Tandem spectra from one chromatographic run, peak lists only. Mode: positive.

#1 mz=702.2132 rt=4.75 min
702.212	100
685.200	2
667.176	12
519.138	5
445.121	38
429.089	44
371.102	60
359.029	5
355.070	63
341.016	26
315.092	2
299.057	4
297.082	8
281.053	13
267.000	10
225.043	2
223.063	15
221.083	2
207.039	3
149.041	2
73.050	2

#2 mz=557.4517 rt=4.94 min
557.452	100
496.971	1
496.955	2
413.277	13
374.099	5
167.155	2
167.115	1
167.080	1
59.063	32

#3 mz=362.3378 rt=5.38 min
362.339	48
345.263	6
327.253	100
241.987	2
201.148	60
145.122	2
127.112	11
57.073	7

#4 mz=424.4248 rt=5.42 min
424.424	72
407.382	2
407.335	63
407.288	11
364.191	8
341.241	15
325.291	6
262.985	5
259.988	5
239.151	67
195.121	3
164.970	6
149.023	13
133.084	20
100.113	4
89.060	11
59.085	3
59.063	100

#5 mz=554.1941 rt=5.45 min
554.197	88
537.156	10
475.888	12
475.044	6
449.933	14
447.119	38
431.090	22
389.947	14
373.100	100
372.102	23
371.123	12
371.105	30
371.091	18
357.066	76
356.071	33
355.071	42
343.023	18
341.016	13
300.078	10
299.079	14
299.059	10
298.083	6
297.080	16
287.010	6
283.051	27
281.049	37
268.996	23
266.999	28
225.062	14
224.066	11
223.082	11
223.060	19
208.031	6
207.030	12
73.047	8
59.067	7

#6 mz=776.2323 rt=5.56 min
776.232	100
773.746	1
741.196	15
519.137	5
503.107	15
445.120	22
429.089	20
415.035	3
389.113	2
371.101	41
359.027	3
355.070	41
341.019	13
299.063	3
297.081	6
285.011	1
281.050	14
266.998	4
223.064	6
221.084	1
207.032	1
149.045	1

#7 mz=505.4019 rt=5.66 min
505.400	100
470.357	3
445.166	8
425.365	1
408.339	1
386.256	2
382.912	4
361.307	5
355.284	12
344.261	3
344.250	2
344.230	3
342.260	2
316.206	4
261.962	4
201.146	3
149.027	2
127.111	7
115.091	6
114.083	3
59.064	40
57.073	2

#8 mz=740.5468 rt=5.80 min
740.555	100
713.353	3
681.491	6
557.510	6
551.535	2
551.513	10
551.492	14
431.099	2
414.273	5
413.281	3
350.345	16
88.113	19

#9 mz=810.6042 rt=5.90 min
810.609	100
793.533	2
751.535	40
627.542	8
580.539	20
579.536	4

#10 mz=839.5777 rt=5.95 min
839.572	13
822.548	10
579.533	100
449.344	3

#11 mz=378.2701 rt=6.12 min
378.273	100
369.268	32
361.095	1
343.249	1
343.224	2
318.026	1
317.988	1
308.227	1
297.014	2
284.975	1
279.088	1
278.280	2
276.936	1
275.978	5
274.972	7
273.989	2
264.267	14
258.960	1
257.968	22
256.964	19
255.981	4
246.150	2
240.031	4
222.018	4
216.955	2
214.957	1
184.073	2
180.959	6
162.947	23
149.024	1
136.932	2
118.920	3
104.107	2
98.976	1
93.069	1
86.098	2

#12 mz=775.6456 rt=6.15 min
775.641	12
717.590	100
184.073	26

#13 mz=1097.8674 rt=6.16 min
1097.864	59
739.571	100
680.498	12
556.505	3

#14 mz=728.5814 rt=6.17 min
728.576	33
717.592	100
680.501	43
556.510	32
534.556	2
516.502	4
184.073	35
125.001	2

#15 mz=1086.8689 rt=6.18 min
1086.863	50
1066.044	3
741.569	2
740.585	6
740.560	3
739.574	59
717.588	100
717.541	3
680.501	12
680.481	3
556.504	2
184.073	9

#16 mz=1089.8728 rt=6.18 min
1089.880	75
740.572	7
739.573	100
723.618	5
723.592	17
722.595	3
717.581	2
680.493	12
664.532	9
556.509	4

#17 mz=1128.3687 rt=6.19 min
1098.396	10
1098.369	9
1086.728	7
1082.387	2
740.563	53
739.577	100
739.531	6
681.493	7
680.519	5
680.494	11
557.506	7
556.515	5
429.096	13
355.061	5
104.106	9

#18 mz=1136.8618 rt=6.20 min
1136.866	100
1105.857	16
1105.825	2
1096.023	3
1076.305	6
741.596	8
740.595	7
740.566	10
739.573	42
681.508	1
680.466	2
556.504	1
104.108	1

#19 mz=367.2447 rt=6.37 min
367.246	100
280.093	18
263.019	6
263.009	4
167.104	2
88.112	1

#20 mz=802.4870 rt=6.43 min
802.477	92
749.467	6
715.488	37
715.458	100
579.567	21
532.237	96
463.217	26
445.202	53
445.181	4

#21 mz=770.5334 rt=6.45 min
753.554	8
581.541	100
580.538	24
579.533	16

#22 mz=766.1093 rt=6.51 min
581.543	4
580.539	100
579.536	12

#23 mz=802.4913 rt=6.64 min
802.494	100
733.473	5
715.458	97
579.530	3
532.235	40
463.216	14
445.204	26

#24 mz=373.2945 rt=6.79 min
356.111	40
355.286	26
331.996	17
312.954	12
289.968	10
289.948	40
271.943	100
270.967	12
252.902	3
223.081	6
205.002	3
201.151	12
199.076	3
182.190	4
98.977	11
57.073	4

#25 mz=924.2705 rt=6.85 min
924.272	100
889.232	11
651.173	1
651.133	1
593.158	1
577.126	1
519.138	3
503.107	2
445.120	15
429.086	22
415.037	2
371.099	24
369.115	1
359.021	1
355.068	23
341.016	7
299.066	1
297.084	2
285.011	2
281.050	5
267.002	3
223.061	1
221.083	1
207.031	1

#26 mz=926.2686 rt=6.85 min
926.268	100
891.232	13
891.185	1
825.280	1
750.945	1
653.141	1
521.140	1
519.132	2
505.118	3
504.110	3
503.127	1
447.119	5
446.122	2
445.155	1
445.123	5
431.088	6
430.082	3
429.089	9
416.043	2
373.103	6
372.107	6
371.101	10
357.070	4
356.074	6
355.068	12
343.013	2
341.020	4
299.077	1
298.088	1
297.082	2
285.007	1
283.056	2
282.055	1
281.056	2
269.000	1
223.063	1

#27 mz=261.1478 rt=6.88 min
243.104	6
226.186	8
218.969	8
201.025	7
176.999	4
160.039	7
160.006	10
159.993	5
159.033	14
158.997	25
143.036	3
141.039	9
141.006	8
140.003	24
116.986	7
99.981	18
98.975	100

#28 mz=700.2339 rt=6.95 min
700.234	100
519.130	3
519.115	4
445.132	10
445.112	28
429.100	9
429.083	11
415.030	2
371.101	72
359.031	3
355.070	76
341.034	3
341.021	11
341.004	2
299.066	3
297.083	16
285.024	2
281.048	17
268.987	3
267.002	19
223.064	6
207.031	4
73.052	4

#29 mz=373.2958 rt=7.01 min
356.112	48
355.282	22
355.256	13
330.981	6
312.970	18
289.953	72
271.941	100
270.980	9
268.970	10
263.247	17
161.134	2
131.088	4
102.125	4
98.979	12
98.975	5
93.077	3
59.057	3

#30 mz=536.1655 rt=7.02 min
536.166	100
519.143	21
509.916	4
503.108	35
497.827	2
431.906	4
415.057	2
415.037	23
341.018	16
326.967	11
326.948	2
324.984	4
299.062	14
281.050	86
265.022	3
223.060	3
221.092	6
221.082	6
207.036	4
149.043	6
147.064	14
73.051	5

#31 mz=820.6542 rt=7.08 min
820.655	15
762.601	100
184.074	12

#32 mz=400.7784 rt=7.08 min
400.781	23
383.351	15
327.223	41
309.211	100
166.058	3
163.006	6
86.099	4

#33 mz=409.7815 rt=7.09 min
392.281	60
168.036	4
167.029	14
150.030	59
149.023	100

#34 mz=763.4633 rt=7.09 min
761.148	7
185.076	29
184.073	100
125.000	4

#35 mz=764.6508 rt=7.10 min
762.142	8
579.534	44
186.078	16
185.076	40
184.074	100
125.000	3

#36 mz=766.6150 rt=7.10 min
766.611	100
764.611	3
764.580	1
763.646	1
763.601	3
762.598	2
710.545	1
581.536	14
580.534	3
579.532	2
187.079	2
186.077	6
185.076	5
184.073	11
86.099	1

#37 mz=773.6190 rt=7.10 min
762.600	100
725.507	17
601.515	9
579.531	4
492.345	4
184.073	18

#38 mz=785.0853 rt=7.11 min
785.081	12
782.058	4
726.511	10
725.509	100
602.525	7
601.514	71
580.535	3
579.533	30
455.254	4
146.982	14

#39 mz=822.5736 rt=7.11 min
822.574	20
784.580	13
764.605	100
763.605	18
725.503	2
579.532	2
185.079	3
184.073	10

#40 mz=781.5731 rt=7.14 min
781.575	100
779.065	1
764.536	4
763.555	2
744.528	2
741.487	3
646.466	3
646.446	2
646.427	1
600.205	1
580.531	2
579.537	14
492.349	26
282.289	3
282.276	1
268.240	1
264.268	19
252.273	4
230.248	4

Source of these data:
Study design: Human vitreous was collected during surgery from patients with different eye diseases and profiled for amino acids and lipids. The design compares diagnosis groups: epiretinal membrane, proliferative diabetic retinopathy and retinal detachment. No treatments were applied.
Run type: standard
Material: lipid standards
Method: positive mode
Project: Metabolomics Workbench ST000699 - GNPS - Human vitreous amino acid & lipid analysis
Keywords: Metabolomics Workbench, ST000699, MS analysis
Repository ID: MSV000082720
